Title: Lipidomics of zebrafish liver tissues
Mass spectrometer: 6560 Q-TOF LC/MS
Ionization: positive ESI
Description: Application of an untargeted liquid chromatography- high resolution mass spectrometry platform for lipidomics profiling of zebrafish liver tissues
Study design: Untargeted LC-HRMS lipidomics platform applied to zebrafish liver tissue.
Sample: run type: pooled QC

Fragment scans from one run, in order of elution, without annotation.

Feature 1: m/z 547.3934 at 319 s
peak	m/z	height (%)
1	547.387	100.0
2	145.099	14.1
3	291.192	11.9
4	456.332	8.5
5	310.313	5.9
6	342.305	5.6
7	503.326	4.6
8	529.469	4.6
9	495.307	3.7
10	239.200	2.6

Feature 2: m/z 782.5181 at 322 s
peak	m/z	height (%)
1	782.519	100.0
2	521.453	16.5
3	213.180	15.4
4	281.050	13.6
5	184.073	13.6
6	91.053	13.1
7	211.032	12.5
8	358.070	10.6
9	607.392	9.2
10	223.087	8.6

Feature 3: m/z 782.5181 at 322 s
peak	m/z	height (%)
1	782.519	100.0
2	99.044	13.5
3	225.058	12.2
4	117.091	10.0
5	442.296	5.7
6	121.052	5.4
7	375.100	4.9
8	377.094	4.8
9	546.270	3.8
10	284.050	3.4

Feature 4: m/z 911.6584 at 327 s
peak	m/z	height (%)
1	493.350	100.0
2	441.296	80.1
3	494.351	14.5
4	442.303	5.9
5	227.199	5.4
6	327.252	4.5
7	437.769	4.4
8	350.236	4.0
9	911.658	3.9
10	493.772	3.1

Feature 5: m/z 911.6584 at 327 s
peak	m/z	height (%)
1	493.350	100.0
2	441.297	72.9
3	494.352	14.1
4	442.296	5.4
5	442.343	1.8
6	441.863	1.5
7	349.227	1.3
8	851.502	1.1

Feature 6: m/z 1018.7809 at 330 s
peak	m/z	height (%)
1	1018.775	100.0
2	309.279	65.7
3	723.522	26.1
4	331.264	19.3
5	305.252	13.6
6	983.732	11.7
7	133.084	10.1
8	348.259	9.1
9	286.277	7.6
10	555.162	7.5

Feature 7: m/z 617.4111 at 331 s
peak	m/z	height (%)
1	617.410	100.0
2	283.051	5.1
3	357.068	3.8
4	300.075	3.4
5	233.115	2.5
6	285.053	2.1
7	269.998	2.0
8	74.046	1.9
9	282.047	1.7
10	334.249	1.7

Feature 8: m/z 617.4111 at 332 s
peak	m/z	height (%)
1	617.410	100.0
2	357.063	2.3
3	285.255	2.0
4	375.094	1.9
5	492.061	1.8
6	224.065	1.7
7	599.529	1.5
8	358.064	1.4
9	266.012	1.3
10	299.080	1.3

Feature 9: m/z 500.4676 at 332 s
peak	m/z	height (%)
1	283.265	100.0
2	500.465	53.0
3	255.235	38.3
4	147.110	21.1
5	71.087	20.9
6	284.266	20.2
7	99.080	17.7
8	227.205	13.8
9	311.286	10.4
10	135.028	8.9

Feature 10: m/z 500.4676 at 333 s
peak	m/z	height (%)
1	500.466	100.0
2	283.264	35.4
3	255.230	20.2
4	447.317	10.8
5	311.217	8.6
6	121.100	8.6
7	171.003	7.4
8	283.233	7.3
9	177.111	5.6
10	205.155	3.4

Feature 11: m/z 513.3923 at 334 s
peak	m/z	height (%)
1	513.391	100.0
2	90.064	20.4
3	195.142	4.5

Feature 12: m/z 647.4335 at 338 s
peak	m/z	height (%)
1	647.430	100.0
2	82.073	32.7
3	365.298	20.7
4	71.084	19.2
5	197.188	17.2
6	355.222	13.3
7	216.241	10.9
8	616.932	9.6
9	275.201	8.5
10	613.492	8.1

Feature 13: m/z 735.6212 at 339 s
peak	m/z	height (%)
1	735.624	100.0
2	289.077	16.0
3	380.312	14.7
4	87.043	13.5
5	227.203	8.2
6	158.911	7.8
7	309.282	7.2
8	701.521	6.1
9	298.348	4.7
10	140.067	4.4

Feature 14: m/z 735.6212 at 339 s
peak	m/z	height (%)
1	735.623	100.0
2	418.031	13.5
3	627.040	9.6
4	463.337	9.0
5	184.075	8.3
6	300.186	7.1
7	623.505	6.6
8	658.120	5.5

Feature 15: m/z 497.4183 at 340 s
peak	m/z	height (%)
1	497.417	100.0
2	109.101	13.5
3	148.066	11.8
4	415.256	6.0
5	242.213	3.7
6	337.275	3.4
7	480.488	1.3

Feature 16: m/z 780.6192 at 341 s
peak	m/z	height (%)
1	227.201	100.0
2	255.233	92.1
3	184.073	84.0
4	780.619	65.5
5	86.098	14.9
6	186.079	14.3
7	256.228	13.1
8	454.286	6.5
9	199.166	6.5
10	185.072	6.0

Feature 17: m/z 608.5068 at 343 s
peak	m/z	height (%)
1	608.498	100.0
2	89.058	54.7
3	104.105	53.1
4	71.087	43.4
5	208.031	31.6
6	469.336	26.6
7	184.071	24.6
8	85.100	23.6
9	205.067	23.2
10	236.931	23.2

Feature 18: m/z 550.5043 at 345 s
peak	m/z	height (%)
1	469.328	100.0
2	533.477	84.1
3	71.086	64.5
4	83.087	40.1
5	550.501	35.2
6	125.129	26.7
7	283.300	26.7
8	533.101	23.5
9	419.339	17.9
10	403.288	17.2

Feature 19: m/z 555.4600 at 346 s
peak	m/z	height (%)
1	555.455	100.0
2	363.357	37.7
3	117.088	34.8
4	538.311	23.1
5	201.109	14.8
6	173.127	12.8
7	435.396	11.2
8	301.244	10.6
9	215.143	7.2
10	538.393	5.6

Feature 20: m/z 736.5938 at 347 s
peak	m/z	height (%)
1	255.230	100.0
2	227.200	88.1
3	736.595	71.0
4	184.074	40.3
5	283.262	18.9
6	185.076	12.1
7	256.233	10.3
8	270.314	6.5
9	312.241	5.8
10	389.345	5.7

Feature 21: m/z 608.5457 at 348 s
peak	m/z	height (%)
1	591.519	100.0
2	608.545	92.1
3	341.341	59.1
4	85.102	54.5
5	71.086	39.4
6	592.520	38.3
7	104.105	37.6
8	283.292	30.6
9	309.277	27.7
10	291.215	27.1

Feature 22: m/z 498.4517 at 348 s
peak	m/z	height (%)
1	242.211	100.0
2	270.242	78.1
3	271.242	24.4
4	283.262	10.8
5	106.086	10.7
6	255.226	9.8
7	243.215	7.2
8	199.133	6.4
9	407.341	6.1
10	242.272	3.9

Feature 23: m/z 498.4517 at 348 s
peak	m/z	height (%)
1	270.241	100.0
2	242.212	55.9
3	480.442	8.7
4	498.455	8.3
5	199.167	7.3

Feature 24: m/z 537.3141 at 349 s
peak	m/z	height (%)
1	71.086	100.0
2	467.240	74.9
3	95.086	68.5
4	273.238	56.5
5	87.043	53.9
6	503.478	51.1
7	468.244	51.1
8	469.345	37.1
9	207.173	33.7

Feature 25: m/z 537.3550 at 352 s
peak	m/z	height (%)
1	537.355	100.0
2	445.442	9.4
3	467.236	8.1
4	475.423	8.0

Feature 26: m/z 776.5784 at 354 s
peak	m/z	height (%)
1	146.981	100.0
2	717.447	80.8
3	593.455	61.4
4	776.576	43.8
5	184.074	39.9
6	694.444	29.7
7	718.449	21.2
8	86.095	20.9
9	594.452	14.8
10	493.220	13.4

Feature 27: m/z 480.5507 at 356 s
peak	m/z	height (%)
1	480.551	100.0
2	254.245	12.6
3	445.349	6.1
4	209.113	5.0
5	282.275	4.8

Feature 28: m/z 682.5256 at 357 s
peak	m/z	height (%)
1	682.524	100.0
2	118.050	35.5
3	298.276	10.4
4	72.042	5.4
5	237.219	3.5
6	428.298	3.0
7	267.033	2.8
8	603.450	1.9
9	281.270	1.9
10	339.308	1.5

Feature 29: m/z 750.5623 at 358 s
peak	m/z	height (%)
1	750.560	100.0
2	330.252	11.7
3	184.075	10.7
4	464.944	6.4
5	691.492	6.4
6	187.068	6.3
7	419.026	5.7
8	143.067	4.9
9	567.425	3.6
10	493.048	3.2

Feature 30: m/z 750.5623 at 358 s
peak	m/z	height (%)
1	750.562	100.0
2	85.100	11.0
3	578.518	8.1
4	635.581	5.7
5	567.061	4.4
6	579.527	3.4
7	184.070	2.9
8	609.476	2.3
9	652.544	2.1

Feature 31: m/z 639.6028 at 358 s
peak	m/z	height (%)
1	324.326	100.0
2	296.292	78.0
3	639.604	76.7
4	344.316	39.9
5	475.001	30.2
6	455.285	24.8
7	325.331	17.1
8	313.270	14.9
9	460.947	13.7
10	268.267	13.5

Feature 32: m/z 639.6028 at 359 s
peak	m/z	height (%)
1	639.603	100.0
2	296.293	21.2
3	345.322	16.8
4	445.124	15.3
5	369.083	9.6
6	535.959	7.2
7	283.302	7.1
8	297.083	6.7
9	490.057	5.8
10	257.229	5.7

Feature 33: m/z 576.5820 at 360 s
peak	m/z	height (%)
1	576.583	100.0
2	295.312	15.7
3	281.045	11.2
4	208.029	9.4
5	227.196	8.9
6	73.045	6.8
7	499.164	5.6
8	147.063	4.6
9	81.069	3.5
10	499.365	3.0

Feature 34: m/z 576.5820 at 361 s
peak	m/z	height (%)
1	576.583	100.0
2	321.132	12.7
3	227.197	6.0
4	413.046	5.0
5	312.266	3.3
6	79.055	3.3
7	311.263	3.1
8	559.443	2.9

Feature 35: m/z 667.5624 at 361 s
peak	m/z	height (%)
1	667.562	100.0
2	351.301	12.3
3	400.982	11.5
4	177.109	6.2
5	335.274	6.1
6	475.000	5.1
7	649.485	4.8
8	115.082	4.5

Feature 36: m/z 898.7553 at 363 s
peak	m/z	height (%)
1	898.756	100.0
2	341.335	13.8
3	115.074	11.8
4	99.080	10.0
5	97.102	7.7
6	83.083	6.1
7	853.563	5.4
8	817.527	2.9

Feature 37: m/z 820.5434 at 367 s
peak	m/z	height (%)
1	184.073	100.0
2	761.446	83.0
3	505.085	23.3
4	371.102	19.1
5	762.457	18.5
6	86.095	17.9
7	355.068	14.5
8	223.063	12.0
9	506.087	9.0
10	81.068	7.6

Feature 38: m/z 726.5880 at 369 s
peak	m/z	height (%)
1	726.586	100.0
2	104.107	14.7
3	86.098	13.5
4	667.479	13.0
5	668.492	7.1
6	121.051	5.6
7	563.175	5.4

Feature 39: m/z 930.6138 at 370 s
peak	m/z	height (%)
1	162.076	100.0
2	326.316	12.2
3	163.078	9.5
4	930.605	8.6
5	895.188	4.7

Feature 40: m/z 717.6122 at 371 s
peak	m/z	height (%)
1	184.072	100.0
2	537.508	24.0
3	519.485	13.6
4	717.611	9.3
5	630.548	8.2
6	252.270	5.1

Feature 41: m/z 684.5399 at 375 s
peak	m/z	height (%)
1	118.048	100.0
2	684.537	54.2
3	445.393	25.1
4	237.218	11.6
5	430.313	10.6
6	311.254	5.0

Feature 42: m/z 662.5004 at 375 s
peak	m/z	height (%)
1	136.061	100.0
2	662.500	34.6
3	439.346	6.6
4	163.144	5.4

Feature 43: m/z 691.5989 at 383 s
peak	m/z	height (%)
1	691.597	100.0
2	70.063	16.1
3	85.101	8.2
4	130.096	4.4
5	550.487	2.1

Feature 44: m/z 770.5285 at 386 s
peak	m/z	height (%)
1	184.074	100.0
2	727.467	53.7
3	146.000	42.7
4	453.286	39.4
5	339.283	37.5
6	630.489	35.3
7	629.651	29.9
8	367.334	25.3
9	629.542	18.8
10	71.086	18.3

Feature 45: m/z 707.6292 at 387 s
peak	m/z	height (%)
1	707.629	100.0
2	352.282	21.4
3	370.291	16.3
4	362.277	11.5
5	187.146	8.1
6	185.078	7.2
7	184.072	5.7
8	81.069	5.3
9	311.293	4.2
10	283.260	3.7

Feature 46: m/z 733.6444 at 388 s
peak	m/z	height (%)
1	184.073	100.0
2	733.646	73.0
3	378.301	5.1
4	396.312	1.3
5	116.070	1.2

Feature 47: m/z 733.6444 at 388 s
peak	m/z	height (%)
1	733.646	100.0
2	184.073	45.3
3	86.096	3.6
4	107.036	1.0
5	116.070	0.8
6	263.235	0.6

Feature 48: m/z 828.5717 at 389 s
peak	m/z	height (%)
1	184.073	100.0
2	769.512	11.8
3	770.522	3.6

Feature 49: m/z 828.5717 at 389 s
peak	m/z	height (%)
1	184.074	100.0
2	785.503	5.7

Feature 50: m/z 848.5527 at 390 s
peak	m/z	height (%)
1	184.072	100.0
2	848.558	66.9

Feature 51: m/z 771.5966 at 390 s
peak	m/z	height (%)
1	184.072	100.0
2	760.586	6.8
3	104.108	6.0
4	724.498	5.9
5	510.356	3.0
6	713.455	2.9
7	743.052	2.8
8	124.998	2.4
9	107.084	2.2
10	724.448	2.0

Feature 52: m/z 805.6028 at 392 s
peak	m/z	height (%)
1	184.075	100.0
2	86.095	14.8
3	723.495	11.7
4	664.526	4.2

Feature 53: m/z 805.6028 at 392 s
peak	m/z	height (%)
1	184.074	100.0
2	805.607	55.3
3	746.550	23.5

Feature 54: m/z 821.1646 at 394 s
peak	m/z	height (%)
1	184.076	100.0
2	679.557	53.5
3	762.593	51.4
4	89.058	42.4
5	680.560	28.7
6	186.077	25.6
7	808.585	23.4
8	821.157	20.8
9	782.570	20.3
10	431.162	17.4

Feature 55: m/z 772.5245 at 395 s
peak	m/z	height (%)
1	184.073	100.0
2	713.455	15.3
3	603.528	12.0
4	601.512	11.7
5	118.071	5.3
6	313.275	4.5
7	729.478	2.3

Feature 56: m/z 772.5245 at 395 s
peak	m/z	height (%)
1	184.074	100.0
2	314.278	30.1
3	147.067	23.4
4	761.577	19.2
5	760.581	16.3
6	653.122	11.8

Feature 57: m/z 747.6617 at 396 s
peak	m/z	height (%)
1	184.073	100.0
2	747.658	44.8
3	406.331	23.9
4	135.116	16.0
5	303.177	8.3
6	89.063	6.1
7	504.110	4.6
8	506.098	4.0

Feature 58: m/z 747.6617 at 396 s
peak	m/z	height (%)
1	747.660	100.0
2	184.072	68.0
3	81.069	27.1
4	730.535	10.7
5	606.543	10.6
6	604.536	8.7
7	85.075	8.5
8	578.516	4.7
9	223.159	4.0
10	281.050	2.1

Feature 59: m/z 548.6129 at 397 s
peak	m/z	height (%)
1	548.613	100.0
2	265.273	15.9
3	264.268	6.6
4	530.517	4.0
5	266.272	2.2
6	282.286	2.2
7	283.285	2.1
8	251.166	2.1
9	297.328	1.9

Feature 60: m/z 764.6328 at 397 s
peak	m/z	height (%)
1	764.638	100.0
2	184.072	26.9
3	185.075	10.9
4	102.127	10.1
5	186.078	9.2
6	623.503	6.1
7	500.395	5.4
8	501.395	5.2
9	624.510	4.1
10	104.109	3.3

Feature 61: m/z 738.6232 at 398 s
peak	m/z	height (%)
1	738.623	100.0
2	76.074	12.1
3	500.397	7.8
4	575.501	7.3
5	121.049	4.9
6	423.270	3.7
7	598.525	3.7
8	186.137	1.5

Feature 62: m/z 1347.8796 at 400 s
peak	m/z	height (%)
1	685.433	100.0
2	118.036	24.8
3	400.202	16.7
4	772.566	13.9
5	782.590	3.6

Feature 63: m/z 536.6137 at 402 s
peak	m/z	height (%)
1	536.613	100.0
2	270.312	1.5
3	281.055	1.1
4	298.339	1.0
5	89.060	1.0
6	298.363	0.9
7	254.233	0.7
8	341.014	0.5

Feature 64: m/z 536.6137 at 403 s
peak	m/z	height (%)
1	536.614	100.0
2	146.015	1.7
3	298.342	0.6
4	426.976	0.5

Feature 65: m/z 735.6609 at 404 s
peak	m/z	height (%)
1	735.662	100.0
2	184.072	21.7
3	380.319	19.9
4	69.046	7.1
5	437.319	5.7
6	333.274	5.4
7	334.276	5.1
8	255.228	4.8
9	715.512	4.7
10	239.147	3.8

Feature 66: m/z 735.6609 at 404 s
peak	m/z	height (%)
1	735.663	100.0
2	184.072	6.8
3	439.393	2.9

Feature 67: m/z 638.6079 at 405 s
peak	m/z	height (%)
1	638.608	100.0
2	283.264	24.8
3	311.287	8.1
4	303.226	6.2

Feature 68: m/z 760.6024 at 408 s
peak	m/z	height (%)
1	184.073	100.0
2	185.074	7.7
3	98.984	7.4
4	124.999	6.4
5	309.278	4.9
6	605.547	4.5
7	401.018	2.7
8	506.095	2.6
9	355.073	2.4
10	311.094	2.3

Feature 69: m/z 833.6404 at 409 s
peak	m/z	height (%)
1	833.651	100.0
2	774.576	69.0
3	184.074	67.9
4	341.011	19.2
5	325.306	17.3
6	490.043	14.8
7	133.085	14.4
8	651.578	10.2
9	85.098	10.1
10	355.065	7.7

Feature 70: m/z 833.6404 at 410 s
peak	m/z	height (%)
1	833.648	100.0
2	184.072	43.5
3	774.578	13.6
4	714.159	12.9
5	492.139	7.6
6	810.597	7.5
7	297.080	6.1
8	652.128	5.7
9	756.186	5.3
10	704.660	4.8

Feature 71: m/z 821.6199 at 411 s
peak	m/z	height (%)
1	680.572	100.0
2	184.074	61.8
3	638.575	29.9
4	763.602	28.8
5	281.048	28.2
6	681.579	25.2
7	431.082	24.5
8	109.064	21.7
9	762.575	18.5
10	221.080	18.1

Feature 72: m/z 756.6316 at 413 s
peak	m/z	height (%)
1	281.051	100.0
2	341.015	89.0
3	207.031	44.9
4	227.126	40.3
5	503.098	38.4
6	415.035	30.7
7	483.366	27.1
8	241.145	25.9
9	109.101	25.4
10	147.064	20.5

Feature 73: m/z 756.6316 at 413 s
peak	m/z	height (%)
1	281.050	100.0
2	483.364	90.7
3	429.086	52.4
4	503.104	48.4
5	73.047	31.1
6	221.083	30.8
7	341.015	27.5
8	227.125	23.3
9	697.463	22.9
10	722.602	22.3

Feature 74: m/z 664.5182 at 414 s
peak	m/z	height (%)
1	171.119	100.0
2	233.105	51.1
3	608.393	37.5
4	664.522	36.8
5	215.091	25.5
6	384.139	23.7
7	532.417	23.4
8	427.338	21.9
9	104.070	20.8
10	496.266	20.5

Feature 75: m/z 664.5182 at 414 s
peak	m/z	height (%)
1	664.519	100.0
2	159.117	16.1
3	149.060	13.9
4	608.406	9.9
5	647.546	9.6
6	544.326	9.4
7	608.341	8.3
8	400.321	7.6
9	291.263	7.1
10	552.324	6.4

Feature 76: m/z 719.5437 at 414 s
peak	m/z	height (%)
1	719.550	100.0
2	273.176	23.4
3	525.847	20.3
4	184.070	15.7
5	383.329	13.8
6	554.310	10.6

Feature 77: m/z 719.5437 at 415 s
peak	m/z	height (%)
1	579.537	100.0
2	516.230	40.4
3	562.970	37.5
4	437.359	17.5

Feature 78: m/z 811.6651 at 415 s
peak	m/z	height (%)
1	184.073	100.0
2	752.523	23.8
3	811.664	19.3
4	86.095	15.0
5	753.511	12.1
6	614.578	8.6
7	628.528	8.6
8	95.084	8.4
9	60.081	8.1
10	131.079	7.7

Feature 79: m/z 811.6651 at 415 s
peak	m/z	height (%)
1	811.664	100.0
2	184.073	59.3
3	146.982	20.2
4	69.046	17.5
5	794.636	7.9
6	631.583	6.0
7	752.529	5.6
8	614.591	4.8
9	257.224	4.5
10	185.071	3.4

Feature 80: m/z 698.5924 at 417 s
peak	m/z	height (%)
1	617.511	100.0
2	425.322	81.0
3	221.084	66.0
4	551.504	58.2
5	295.104	53.2
6	281.051	46.8
7	296.101	35.1
8	207.032	31.8
9	339.283	19.7
10	222.082	18.6

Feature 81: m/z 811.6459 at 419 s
peak	m/z	height (%)
1	184.072	100.0
2	628.531	14.1
3	793.656	7.6
4	221.084	7.0
5	299.253	5.5
6	185.077	4.8
7	631.573	3.8

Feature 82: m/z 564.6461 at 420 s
peak	m/z	height (%)
1	564.643	100.0
2	325.209	20.7
3	247.243	19.6
4	282.277	9.9
5	549.022	8.4
6	309.325	7.8
7	417.047	6.0

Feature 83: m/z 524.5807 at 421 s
peak	m/z	height (%)
1	524.583	100.0
2	296.332	12.0

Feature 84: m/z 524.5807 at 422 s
peak	m/z	height (%)
1	524.578	100.0
2	507.426	14.1

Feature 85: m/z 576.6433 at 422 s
peak	m/z	height (%)
1	576.648	100.0
2	321.244	13.3
3	264.264	11.0
4	410.328	8.0

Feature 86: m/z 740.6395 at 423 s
peak	m/z	height (%)
1	467.376	100.0
2	199.129	38.6
3	439.346	26.1
4	468.372	16.2
5	440.343	15.1
6	184.072	12.9
7	537.484	10.0
8	429.083	9.2
9	221.083	8.1

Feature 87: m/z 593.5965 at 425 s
peak	m/z	height (%)
1	593.599	100.0
2	310.318	62.9
3	221.081	21.2
4	309.326	18.5
5	577.128	18.4
6	73.027	18.3
7	280.271	13.2
8	575.587	9.0
9	327.340	8.8
10	355.067	6.2

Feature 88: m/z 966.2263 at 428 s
peak	m/z	height (%)
1	966.217	100.0
2	355.073	76.9
3	429.090	26.9
4	507.072	26.0
5	728.144	21.4
6	711.116	20.7
7	221.082	18.8
8	297.090	18.7
9	503.109	17.4
10	189.125	12.8

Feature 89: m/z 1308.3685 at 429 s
peak	m/z	height (%)
1	267.000	100.0
2	237.078	97.7
3	503.105	42.6
4	281.047	39.5
5	121.054	34.7
6	519.101	25.7
7	965.231	23.7
8	683.048	22.0
9	936.154	19.2
10	519.140	11.5

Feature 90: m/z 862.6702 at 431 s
peak	m/z	height (%)
1	827.707	100.0
2	429.099	62.9
3	699.657	61.3
4	700.683	59.8
5	844.551	30.4

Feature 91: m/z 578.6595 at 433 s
peak	m/z	height (%)
1	578.661	100.0
2	97.101	17.3
3	124.118	10.7
4	355.065	6.5
5	531.568	2.8

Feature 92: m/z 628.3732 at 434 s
peak	m/z	height (%)
1	628.372	100.0
2	327.286	28.0
3	624.544	17.6
4	133.085	15.6
5	553.616	13.4
6	271.270	13.2
7	275.233	13.0
8	593.552	10.9
9	594.552	7.9
10	314.339	7.4

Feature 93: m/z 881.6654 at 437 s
peak	m/z	height (%)
1	881.657	100.0
2	553.510	15.8
3	94.070	13.1

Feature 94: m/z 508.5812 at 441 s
peak	m/z	height (%)
1	508.582	100.0
2	161.096	15.9
3	257.179	7.3
4	251.161	6.5
5	161.109	5.3

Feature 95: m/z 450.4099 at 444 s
peak	m/z	height (%)
1	450.410	100.0
2	91.054	11.7
3	290.172	9.9
4	433.381	8.5
5	432.087	5.3
6	426.502	4.7

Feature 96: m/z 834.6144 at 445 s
peak	m/z	height (%)
1	834.606	100.0
2	623.238	27.2
3	752.605	12.3
4	504.097	12.1
5	133.087	11.8
6	356.070	11.3
7	792.461	8.3
8	550.436	4.9

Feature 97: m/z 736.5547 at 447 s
peak	m/z	height (%)
1	736.553	100.0
2	88.949	57.4
3	122.991	48.7
4	502.399	42.2
5	305.139	40.6
6	290.195	28.3
7	501.395	24.0
8	557.425	18.3
9	363.724	15.1

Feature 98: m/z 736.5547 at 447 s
peak	m/z	height (%)
1	266.994	100.0
2	736.558	99.4
3	321.170	28.9
4	595.472	26.9

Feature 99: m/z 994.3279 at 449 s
peak	m/z	height (%)
1	221.082	100.0
2	295.103	93.2
3	369.121	43.3
4	222.084	31.7
5	67.029	23.7
6	674.517	23.1
7	123.110	21.1
8	149.045	11.8
9	126.092	9.7
10	516.109	8.5

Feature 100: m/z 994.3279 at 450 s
peak	m/z	height (%)
1	221.083	100.0
2	994.336	47.3
3	147.065	38.3
4	208.035	24.7
5	369.121	24.2
6	355.066	23.5
7	679.557	18.7
8	295.098	18.3
9	296.104	15.2
10	81.068	9.1
